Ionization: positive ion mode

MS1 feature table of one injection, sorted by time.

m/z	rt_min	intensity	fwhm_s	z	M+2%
530.749	0.79	5.5e1	2	-	-
1090.469	0.79	5.5e1	4	-	-
1293.380	0.79	5.3e1	3	-	-
996.516	0.79	5.2e1	4	-	-
1140.436	0.79	5.0e1	2	-	-
1024.515	0.79	4.7e1	2	-	-
916.552	0.79	4.4e1	4	-	-
1276.402	0.79	4.2e1	3	-	-
1604.267	0.79	4.1e1	3	-	-
1056.465	0.80	5.4e1	2	-	-
922.537	0.80	5.2e1	4	-	-
1107.474	0.80	5.0e1	3	-	-
1241.414	0.80	4.6e1	3	-	-
312.822	0.83	4.8e1	3	-	-
116.035	0.83	2.8e1	3	-	-
120.066	0.85	4.2e1	3	-	-
131.055	0.85	3.2e1	6	-	-
510.785	0.85	2.5e1	3	-	-
177.064	0.87	5.2e1	3	-	-
118.087	0.87	3.0e1	3	-	-
130.972	0.87	1.9e1	3	-	-
591.042	0.90	2.2e1	2	-	-
543.132	0.90	2.8e1	4	-	-
161.091	0.93	4.8e1	4	-	-
106.050	0.93	1.5e1	5	-	-
868.257	0.94	5.0e1	2	-	-
1049.306	0.94	4.9e1	3	-	-
432.171	0.94	4.7e1	3	-	-
883.753	0.94	4.5e1	3	-	-
115.039	0.94	3.2e1	4	-	-
1921.587	0.94	3.1e1	2	-	-
133.058	0.94	3.0e1	6	-	-
225.013	0.94	1.8e1	4	-	-
109.027	0.95	5.4e1	2	-	-
884.237	0.95	4.9e1	2	-	-
696.217	0.95	4.8e1	3	-	-
1570.480	0.95	3.6e1	2	-	-
204.086	0.95	3.6e1	3	-	-
503.201	0.95	3.4e1	4	-	-
525.656	0.95	3.3e1	4	-	-
867.774	0.95	2.6e1	2	-	-
219.095	0.95	2.5e1	6	-	-
542.130	0.96	4.6e1	3	-	-
112.050	0.96	3.9e1	2	-	-
370.081	0.96	2.5e1	3	-	-
272.173	0.96	2.3e1	2	-	-
146.091	0.97	3.4e1	2	-	-
354.101	0.97	2.5e1	3	-	-
843.150	0.97	2.3e1	5	-	-
531.056	0.98	3.4e1	3	-	-
1201.249	0.98	3.2e1	5	-	-
499.106	0.99	3.0e1	4	-	-
537.079	0.99	1.8e1	3	-	-
860.105	1.00	2.3e1	4	-	-
495.019	1.01	3.8e1	4	-	-
210.945	1.01	2.4e1	5	-	-
102.054	1.01	1.6e1	11	-	-
501.030	1.01	2.4e1	4	-	-
285.915	1.01	1.3e1	5	-	-
497.006	1.02	1.5e1	5	-	-
348.073	1.03	4.7e1	12	-	-
322.976	1.03	2.6e1	5	-	-
367.998	1.03	2.2e1	3	-	-
128.954	1.03	1.4e1	4	-	-
219.029	1.03	1.1e1	3	-	-
305.999	1.05	1.7e1	7	-	-
189.039	1.05	1.5e1	5	-	-
159.944	1.05	1.5e1	5	-	-
489.180	1.05	1.0e1	3	-	-
247.044	1.10	5.2e1	10	-	-
277.028	1.10	3.7e1	11	-	-
230.990	1.10	1.8e1	3	-	-
158.961	1.10	1.1e1	4	-	-
205.951	1.11	3.3e1	7	-	-
134.047	1.11	1.5e1	4	-	-
494.001	1.11	1.0e1	5	-	-
322.967	1.12	5.1e1	3	-	-
321.964	1.12	3.6e1	8	-	-
231.966	1.12	2.5e1	4	-	-
157.013	1.12	3.8e1	8	-	-
531.068	1.12	2.2e1	5	-	-
189.043	1.12	1.0e1	6	-	-
261.046	1.13	1.7e1	7	-	-
334.973	1.13	1.6e1	3	-	-
128.952	1.13	1.3e1	5	-	-
396.039	1.14	2.3e1	7	-	-
215.974	1.14	1.2e1	3	-	-
147.073	1.15	2.3e1	7	-	-
177.954	1.15	1.3e1	6	-	-
276.124	1.16	4.1e1	7	-	-
363.003	1.18	2.8e1	6	-	-
148.058	1.18	3.1e1	7	-	-
203.053	1.18	1.0e1	5	-	-
365.105	1.19	4.4e1	4	-	-
113.965	1.20	2.8e1	11	-	-
383.084	1.20	2.3e1	6	-	-
141.960	1.23	4.2e1	14	-	-
281.053	1.23	1.0e1	7	-	-
277.104	1.25	4.5e1	4	-	-
114.971	1.25	1.4e1	6	-	-
